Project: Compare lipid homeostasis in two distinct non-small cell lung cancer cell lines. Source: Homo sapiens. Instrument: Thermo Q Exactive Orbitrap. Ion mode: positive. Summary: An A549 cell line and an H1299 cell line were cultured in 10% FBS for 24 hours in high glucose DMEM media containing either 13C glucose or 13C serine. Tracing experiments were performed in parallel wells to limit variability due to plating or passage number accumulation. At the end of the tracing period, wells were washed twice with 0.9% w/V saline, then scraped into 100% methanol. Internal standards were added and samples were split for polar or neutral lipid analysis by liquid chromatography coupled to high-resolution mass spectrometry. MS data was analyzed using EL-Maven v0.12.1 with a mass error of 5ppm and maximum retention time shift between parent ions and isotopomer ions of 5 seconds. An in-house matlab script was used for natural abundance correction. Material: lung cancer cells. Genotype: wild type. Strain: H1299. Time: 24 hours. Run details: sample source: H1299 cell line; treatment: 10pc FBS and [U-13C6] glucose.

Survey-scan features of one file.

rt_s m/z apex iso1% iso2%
729 721.5789 8.1e6 - -
729 727.5989 8.0e6 59 72
729 725.5922 7.9e6 - -
729 723.5855 7.3e6 - -
729 722.5822 6.4e6 - -
729 726.5955 6.2e6 - -
729 711.5459 6.0e6 - -
729 710.5428 5.5e6 - -
729 731.6122 3.6e6 35 38
732 592.5691 1.3e7 48 -
732 586.5492 5.4e6 - -
732 587.5525 5.0e6 - -
732 705.5259 4.2e6 - -
732 580.5291 1.8e7 39 -
732 590.5625 1.3e7 61 -
732 588.5558 1.0e7 - -
732 594.5757 8.8e6 45 -
732 589.5591 7.7e6 - -
732 582.5357 6.0e6 44 -
732 596.5824 5.1e6 48 -
732 600.5958 4.0e6 - -
732 602.6025 3.7e6 - -
732 840.5589 3.6e6 46 35
732 598.5891 3.5e6 - -
733 577.5190 7.0e6 38 26
733 924.2702 4.5e6 81 70
735 689.5592 3.2e7 41 11
735 697.5857 3.6e6 49 107
737 762.5278 2.2e7 44 19
737 765.5377 6.8e6 48 31
737 774.5680 3.8e6 - -
737 775.5713 3.7e6 75 77
737 773.5646 3.6e6 - -
738 772.5613 4.1e6 - -
738 693.6001 1.2e7 42 8
739 675.5895 5.2e6 41 10
740 606.5446 2.5e7 43 -
740 741.5749 1.5e7 - -
740 742.5782 1.4e7 - -
740 747.5948 1.1e7 56 72
740 608.5511 1.0e7 37 23
740 739.5682 9.3e6 - -
740 751.6082 8.3e6 77 102
740 755.6215 8.0e6 55 72
740 603.5345 7.7e6 43 -
740 738.5649 7.4e6 - -
740 616.5779 5.6e6 - -
740 618.5847 5.6e6 52 -
740 866.5744 5.5e6 52 43
740 620.5911 4.5e6 46 -
740 735.5547 4.4e6 - -
740 614.5712 3.9e6 - -
740 617.5813 3.7e6 - -
740 883.6010 3.2e6 - -
740 615.5746 3.2e6 - -
740 605.5412 3.1e6 - -
741 743.5815 1.8e7 68 84
741 736.5581 4.3e6 - -
742 733.5481 2.0e7 46 -
742 740.5715 1.1e7 - -
742 737.5615 4.8e6 - -
742 692.5222 4.4e6 43 19
743 862.6251 1.9e7 50 15
743 874.6652 1.1e7 41 20
743 884.6985 3.9e6 51 77
743 868.6451 5.8e6 45 15
744 882.6920 3.6e6 60 -
744 732.5448 3.3e6 - -
744 531.4075 6.3e6 32 5
746 730.5381 1.7e7 47 -
746 754.5376 4.2e6 39 17
746 642.5845 1.1e7 62 67
746 639.5746 1.0e7 - -
746 791.5536 5.8e6 53 -
746 635.5611 5.4e6 - -
746 899.6048 4.1e6 - -
747 627.5347 4.4e7 44 -
747 630.5446 4.0e7 45 38
747 629.5413 1.6e7 - -
747 887.5647 1.5e7 51 38
747 890.5747 1.5e7 52 42
747 904.5913 1.1e7 51 35
747 640.5779 1.1e7 - -
747 907.6010 1.1e7 51 36
747 641.5812 1.0e7 - -
747 638.5712 9.3e6 - -
747 637.5678 8.9e6 - -
747 636.5645 5.5e6 - -
747 805.5750 5.2e6 45 11
747 900.6079 4.7e6 85 98
747 898.6015 3.8e6 - -
747 897.5982 3.4e6 - -
747 917.6343 3.4e6 86 101
747 646.5978 3.3e6 27 21
749 620.5662 1.2e7 46 9
749 809.6061 4.0e6 48 12
751 788.5437 1.5e7 50 26
751 836.5438 8.4e6 52 -
751 807.5641 8.9e6 - -
751 804.5541 8.2e6 45 17
